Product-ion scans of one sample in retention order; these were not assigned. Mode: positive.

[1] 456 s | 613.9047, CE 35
358.0943   100
594.8226   33
371.9684   28
515.7856   26
523.7558   23
355.9444   22
570.8113   20
568.2057   17
567.2209   14
359.4315   11
284.2761   9
355.0200   6

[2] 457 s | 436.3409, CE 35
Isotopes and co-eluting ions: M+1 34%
392.0249   100
390.8432   15
418.6843   4
395.8923   3
380.0044   2
341.3256   2
421.2006   2
392.7477   1

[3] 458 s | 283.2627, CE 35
265.2964   100
247.1548   42
95.0076   16
135.1318   15
149.1499   14
109.0119   9
266.9403   8
241.0343   8
121.0254   8
241.8177   7
123.0824   5
268.1406   5
236.9291   5
191.0492   5
137.0572   5
107.0161   4
165.1955   4
213.1930   4
177.1043   4
110.8568   3
171.1182   3
155.0668   3

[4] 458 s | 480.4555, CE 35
380.0053   100
420.7899   77
463.2444   76
151.1004   75
406.8374   67
437.4754   65
138.1137   58
275.9029   57
451.4430   56
438.6640   51
159.1449   46
439.9874   43
321.3767   40
434.9919   38
382.3032   31
304.2975   29
433.7112   26

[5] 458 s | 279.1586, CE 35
204.8679   100
148.9902   29
261.1467   19
166.9629   7
233.0984   5
237.9779   5
243.2381   4
100.9889   2
223.1384   2
181.1901   2
124.9395   2
220.0789   2
200.9751   2
234.9401   2
197.0686   2
160.9909   1
263.2771   1
94.9895   1
147.1317   1
193.0352   1
162.9785   1

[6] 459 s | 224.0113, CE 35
182.9310   100
207.0302   46
208.0835   14
205.9926   4
152.9736   4
178.1461   3
152.0257   3
205.1590   2
209.9714   2
179.8117   1
209.0254   1

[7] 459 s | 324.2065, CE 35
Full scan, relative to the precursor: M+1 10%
269.1688   100
268.1977   61
213.0994   3
280.1480   3
307.0411   2
267.2045   2
282.9565   2
212.2401   2
278.9983   1
283.9716   1

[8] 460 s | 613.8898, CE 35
352.1938   100
357.2385   80
589.7488   36
595.6578   32
355.2000   31

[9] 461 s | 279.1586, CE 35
204.8916   100
148.9986   32
261.1753   17
167.0593   10
204.2240   8
237.9853   7
237.0341   6
221.2438   5
201.0445   3
233.0555   2
120.9823   2
243.2590   2
207.0081   2
220.0605   2
202.9890   2
231.0622   1
144.9977   1
235.0583   1
251.9714   1
108.9608   1
147.1565   1
250.9693   1

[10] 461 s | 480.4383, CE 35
477.9267   100
462.2430   98
348.0363   65
468.7354   54
439.9093   49
433.6895   33
420.2129   31
434.7807   27
463.5352   22
408.8024   14

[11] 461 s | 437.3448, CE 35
392.0761   100
391.0399   32
419.8515   5
148.9078   3
396.0753   3
301.9750   3
149.9335   2
266.8151   2
418.7493   2
361.8714   2
382.9168   2
378.0860   2
363.3553   1
380.7038   1
379.4271   1
278.7274   1

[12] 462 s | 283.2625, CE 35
265.1271   100
135.0632   19
94.9750   18
242.0186   14
109.0376   13
149.1524   11
151.0228   8
123.0373   7
165.1497   7
241.1968   6
121.0525   6
177.2256   6
267.0847   5
93.0440   5
106.9038   5
137.1190   4
268.0439   4
213.0810   4
163.1293   4
168.9724   4
97.0228   3
195.1679   3

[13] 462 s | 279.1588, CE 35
204.9220   100
149.0312   33
261.0917   19
204.2414   15
166.9684   13
238.1101   9
232.8444   7
237.2544   5
221.0878   4
250.9740   3
219.8368   3
134.9757   3
243.2543   3
122.9056   3
209.1228   2
235.0208   2
94.9263   2
264.1193   2
255.7449   2
121.1340   2
191.2132   1
223.1059   1

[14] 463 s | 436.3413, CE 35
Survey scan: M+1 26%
392.1164   100
390.9622   27
418.7294   7
422.8686   5
395.9136   3
279.2854   2
413.8517   2
168.0062   2
149.0451   1
179.1440   1

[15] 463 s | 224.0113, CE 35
182.9883   100
207.1231   47
208.1070   9
205.8600   5
153.0365   4
181.8163   3
152.0455   2
179.9558   2
210.0180   2

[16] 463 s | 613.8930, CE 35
596.1201   100
357.0641   84
268.1632   62
585.4565   51
356.3134   47
533.6127   47
358.3859   36
408.6966   25

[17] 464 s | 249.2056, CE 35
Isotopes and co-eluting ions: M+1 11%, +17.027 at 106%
172.9772   100
116.9785   11
175.0262   8
230.9590   7
100.9189   4
203.1010   3
132.9450   2
158.8508   1
193.0642   1
207.9874   1

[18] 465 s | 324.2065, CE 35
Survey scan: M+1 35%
268.1794   100
212.1145   3
279.0022   2

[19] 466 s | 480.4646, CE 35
438.8064   100
400.2343   60
459.3337   49
318.8331   38
259.2462   37
367.9245   36
421.0309   35
434.2624   31
435.1890   27
421.9051   26
461.7281   17
348.4016   17
398.9917   13

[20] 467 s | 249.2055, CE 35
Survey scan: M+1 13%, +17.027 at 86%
173.0056   100
114.9906   23
116.9415   12
231.0100   10
174.8796   8
100.9255   5
193.1189   4
203.0424   2
190.9341   2
135.0721   1
133.0620   1

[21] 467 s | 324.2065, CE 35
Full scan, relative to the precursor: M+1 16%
268.1766   100
212.0388   3
279.0260   3

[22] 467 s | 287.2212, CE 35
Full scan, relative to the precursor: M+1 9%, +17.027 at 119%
269.3208   100
224.9781   72
245.9490   52
174.9570   39
270.1544   30
187.0796   29
226.9690   25
263.7669   24
111.0101   24
241.2409   20
199.2368   18
99.0509   16
210.8540   14
216.0418   11
231.2255   10
189.0153   9
213.2522   9
160.9953   9
276.1035   9
246.8710   8
214.8925   8
151.0430   8

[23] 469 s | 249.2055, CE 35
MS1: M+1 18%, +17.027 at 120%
172.9589   100
114.9099   30
116.9933   13
231.0197   10
100.9758   6
175.0088   5
193.0724   4
133.0220   3
203.0174   3
221.0289   2
159.0175   1
207.9572   1
134.8244   1

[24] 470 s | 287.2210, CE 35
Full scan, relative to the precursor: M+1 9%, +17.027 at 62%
268.9244   100
224.9178   83
245.9930   74
175.0501   40
199.0688   37
223.0562   32
215.2032   28
125.0071   20
217.0125   18
158.9108   16
270.9424   16
191.0819   15
179.1671   14
189.0305   13
263.9401   13
163.0715   11
240.9790   11
229.0313   10
185.2134   10
228.0468   9
160.9454   9
213.1043   8

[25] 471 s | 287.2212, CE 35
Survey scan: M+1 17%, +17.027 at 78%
269.2347   100
245.9303   59
187.0093   31
174.9434   30
222.8328   28
242.2622   25
224.9709   24
124.9745   22
188.8862   21
231.0742   20
251.2136   19
199.2189   17
229.0242   17
161.0046   15
247.0072   14
183.2045   14
173.9783   12
171.0189   11
162.9791   11
271.1871   7
176.0713   7
217.1114   7

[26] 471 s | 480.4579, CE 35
435.0526   100
451.1149   97
368.1242   58
457.3316   49
440.0153   41
358.0445   39
318.8059   31
465.7055   29
443.7744   28
409.7101   28
404.0336   23
260.9531   23

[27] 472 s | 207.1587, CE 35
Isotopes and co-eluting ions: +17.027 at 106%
151.0606   100
132.9285   49
145.0283   26
89.0229   20
189.1367   9
160.9060   3
165.9615   3
190.8940   3
119.0145   3
165.1379   2
100.9205   2
179.0818   2
122.9802   2
106.9227   1
163.1581   1

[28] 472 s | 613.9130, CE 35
572.3147   100
221.0950   57
283.1151   52
282.1144   52
355.9473   49
535.1900   36
285.0814   24

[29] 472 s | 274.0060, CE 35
256.0395   100
232.8689   38
255.2908   24
253.0644   15
228.2249   15
262.2561   14
203.2609   10
196.1045   9
201.0754   9
256.8579   9
246.2732   8
245.2966   7
192.0795   7
238.0593   7
130.9879   7
171.1969   6
173.1487   6
171.9887   6
204.0897   5
143.1138   5
247.7641   4
119.1252   4

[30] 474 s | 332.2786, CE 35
313.9574   100
291.1028   68
315.0531   44
268.8912   22
297.0991   17
286.9207   16
301.2539   15
292.0078   14
252.9519   14
272.9940   8
173.1346   6
112.8984   6
258.0397   6
302.2237   4
99.0721   4
270.0952   4
322.9926   4
171.1966   4
287.7972   4
304.0036   3
312.0999   3
126.0089   2

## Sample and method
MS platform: LTQ-FT (Thermo Fisher Scientific)
Sample: blank or medium control
Study: LC-MS analysis of parsley
